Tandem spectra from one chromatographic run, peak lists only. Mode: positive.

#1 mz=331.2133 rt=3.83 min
m/z 93.0717[0.03]|105.0328[0.06]|107.0496[0.02]|141.1277[0.03]|149.0605[0.13]|153.0922[0.02]|155.1109[0.02]|157.1045[0.03]|161.1073[0.03]|168.1416[0.02]|170.0940[0.03]|181.0998[0.03]|197.0200[0.03]|199.0643[0.02]|229.0773[0.02]|231.1151[0.03]|247.1476[0.02]|273.1626[0.03]|283.1227[0.02]|288.1931[0.03]|291.1246[0.02]|301.0997[0.03]|315.2083[0.03]|329.1908[0.07]|331.2133[1.00].

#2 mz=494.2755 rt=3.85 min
m/z 89.0599[0.03]|133.0869[0.03]|144.0771[0.01]|177.1140[0.01]|233.0769[0.01]|251.1639[0.01]|267.1598[0.01]|269.0403[0.01]|281.1751[0.01]|283.1554[0.01]|285.0711[0.01]|491.2679[0.02]|491.7729[0.02]|492.2652[0.01]|494.2763[1.00].

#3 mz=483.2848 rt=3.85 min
m/z 89.0603[0.93]|102.0659[0.08]|120.0822[0.07]|124.0811[0.10]|133.0867[1.00]|134.0899[0.12]|144.0769[0.42]|166.0908[0.17]|177.1138[0.72]|178.1153[0.10]|199.0946[0.07]|221.1355[0.16]|227.0598[0.09]|233.0827[0.36]|251.1645[0.17]|252.1678[0.13]|261.1117[0.09]|271.1164[0.24]|272.1166[0.07]|275.0882[0.08]|276.1599[0.80]|277.1065[0.22]|277.1638[0.22]|375.2060[0.10]|419.2286[0.07]|437.2461[0.07]|479.2464[0.07]|481.2721[0.25].

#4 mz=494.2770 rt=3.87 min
m/z 89.0612[0.03]|105.0337[0.01]|133.0853[0.02]|144.0773[0.01]|147.0482[0.01]|160.9926[0.01]|177.1118[0.01]|181.0849[0.01]|216.1248[0.01]|233.0776[0.04]|245.0677[0.01]|249.0445[0.01]|249.1572[0.01]|251.1322[0.01]|265.1463[0.02]|267.0563[0.02]|267.1574[0.01]|268.0616[0.01]|269.0409[0.01]|278.1226[0.01]|281.1414[0.01]|281.1777[0.01]|283.1517[0.03]|285.0673[0.02]|291.1626[0.01]|295.1564[0.02]|315.2310[0.02]|331.1748[0.01]|341.1566[0.01]|473.2780[0.01]|474.3668[0.01]|491.2681[0.04]|491.7709[0.01]|492.2547[0.01]|492.3065[0.02]|494.2761[1.00].

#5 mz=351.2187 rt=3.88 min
m/z 105.0345[0.06]|111.0828[0.03]|135.0781[0.04]|145.0181[0.05]|149.0605[0.06]|160.9908[0.04]|161.0677[0.05]|163.0312[0.04]|167.0659[0.03]|181.0557[0.03]|189.0444[0.06]|207.0527[0.06]|218.1012[0.04]|233.0750[0.04]|234.1561[0.04]|235.0961[0.13]|235.1349[0.03]|235.1821[0.04]|236.1002[0.03]|249.1121[0.03]|251.0844[0.04]|277.1021[0.06]|304.2326[0.04]|307.2423[0.03]|314.2143[0.04]|317.2232[0.04]|321.1293[0.03]|323.1721[0.03]|332.2271[0.19]|333.2113[0.19]|334.2291[0.08]|335.2354[0.08]|349.1701[0.10]|349.2021[0.15]|349.2612[0.04]|351.2191[1.00].

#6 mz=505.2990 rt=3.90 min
m/z 87.0452[0.08]|89.0599[1.00]|102.0686[0.17]|133.0864[0.83]|144.0757[0.26]|155.0393[0.13]|166.0914[0.21]|177.1125[0.45]|178.1187[0.13]|191.0657[0.13]|204.0919[0.09]|221.1394[0.17]|233.0788[0.25]|249.1507[0.21]|250.1485[0.07]|265.1427[0.11]|271.1218[0.11]|277.1092[0.15]|281.1754[0.24]|283.1587[0.08]|289.1273[0.07]|293.1743[0.10]|295.0891[0.09]|295.1562[0.31]|297.1680[0.08]|307.1421[0.13]|313.1005[0.07]|375.2074[0.08]|435.2292[0.07]|486.3094[0.07]|502.2860[0.08]|502.3237[0.07]|503.2251[0.08]|503.2942[0.08].

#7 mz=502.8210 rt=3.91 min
m/z 89.0599[0.36]|90.9762[0.09]|133.0858[0.17]|153.0918[0.09]|154.1595[0.11]|155.0392[0.88]|161.0553[0.34]|173.0491[1.00]|174.0516[0.08]|177.1137[0.22]|179.0001[0.07]|191.0602[0.79]|198.1525[0.07]|209.0715[0.61]|229.0460[0.08]|233.0817[0.42]|237.1574[0.07]|249.1482[0.07]|267.0535[0.09]|271.1251[0.52]|276.1624[0.10]|277.1062[0.15]|289.1356[0.55]|291.1566[0.16]|293.1803[0.10]|295.1565[0.22]|296.2608[0.10]|297.0327[0.08]|307.1461[0.83]|308.1519[0.13]|486.3080[0.08]|500.2642[0.10]|500.3079[0.16]|501.2261[0.08]|501.2688[0.16]|501.3132[0.13].

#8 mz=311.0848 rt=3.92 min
m/z 92.0500[0.20]|108.0449[0.41]|109.0484[0.02]|127.0512[0.04]|141.0546[0.04]|154.0625[0.11]|155.0396[0.03]|155.0697[0.07]|156.0124[0.38]|156.0781[1.00]|157.0156[0.03]|157.0809[0.06]|173.0586[0.10]|191.0608[0.02]|218.0254[0.08]|230.0827[0.04]|245.1059[0.11]|311.0840[0.14].

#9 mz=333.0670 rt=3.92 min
m/z 105.0328[0.44]|119.0631[0.11]|121.1001[0.14]|123.0882[0.15]|127.1128[0.13]|137.1339[0.15]|146.0966[0.16]|149.0606[0.67]|155.0385[0.36]|160.9927[1.00]|161.0582[0.11]|161.9978[0.12]|162.0917[0.18]|163.0788[0.14]|167.0721[0.22]|172.1350[0.17]|173.0495[0.25]|177.0533[0.11]|179.0034[0.82]|180.0111[0.14]|181.0511[0.23]|185.0696[0.17]|191.0617[0.55]|197.0134[0.63]|209.0719[0.22]|213.0207[0.15]|215.0258[0.44]|219.1093[0.15]|223.1103[0.11]|225.0844[0.13]|241.1725[0.11]|265.1477[0.32]|287.1816[0.12]|290.1894[0.11]|331.2098[0.17]|333.0667[0.71].

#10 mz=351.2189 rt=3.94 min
m/z 91.0537[0.04]|105.0342[0.06]|109.0743[0.02]|145.1009[0.03]|149.0610[0.05]|155.0387[0.30]|156.0823[0.13]|157.0816[0.02]|164.0708[0.02]|173.0504[0.22]|174.0551[0.03]|183.0964[0.06]|191.0611[0.19]|193.1237[0.06]|195.1018[0.02]|207.1573[0.02]|209.0701[0.17]|211.1335[0.02]|223.1443[0.02]|229.0949[0.03]|235.0954[0.05]|251.1298[0.03]|281.1772[0.03]|289.1342[0.02]|307.1498[0.03]|315.2182[0.02]|332.2248[0.05]|333.1701[0.02]|333.2105[0.12]|333.2643[0.02]|334.2005[0.02]|334.2282[0.02]|335.2396[0.06]|349.2036[0.19]|349.2491[0.03]|351.2180[1.00].

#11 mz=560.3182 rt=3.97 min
m/z 89.0601[0.02]|133.0878[0.03]|144.0777[0.01]|166.0937[0.01]|177.1125[0.02]|195.0430[0.01]|233.0790[0.01]|277.1089[0.01]|337.1083[0.02]|349.1632[0.01]|351.1804[0.01]|351.2172[0.01]|557.3099[0.02]|557.8091[0.01]|558.3195[0.02]|560.3178[1.00].

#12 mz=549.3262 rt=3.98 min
m/z 73.0655[0.04]|87.0450[0.03]|89.0596[0.24]|124.0804[0.03]|132.0835[0.03]|133.0866[0.33]|144.0780[0.07]|177.1131[0.15]|188.1042[0.05]|195.0407[0.03]|221.1429[0.06]|233.0816[0.20]|234.0836[0.03]|249.0507[0.03]|249.1458[0.07]|265.1700[0.03]|267.1621[0.04]|291.0933[0.04]|295.1558[0.04]|307.1911[0.03]|321.1703[0.04]|322.1744[0.03]|323.1830[0.09]|324.1818[0.03]|325.1096[0.06]|325.2028[0.04]|337.1099[1.00]|337.2037[0.03]|338.1149[0.16]|339.1131[0.05]|339.1743[0.04]|463.2603[0.03]|546.3002[0.03]|547.2910[0.06]|547.3279[0.05].

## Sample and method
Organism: Homo sapiens
Instrument: maXis
Sample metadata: method: C18 RP-UHPLC, positive, Bruker maXis Impact; treatment: before probiotic supplement; clinical group: pregnant; material: rectal swab
Data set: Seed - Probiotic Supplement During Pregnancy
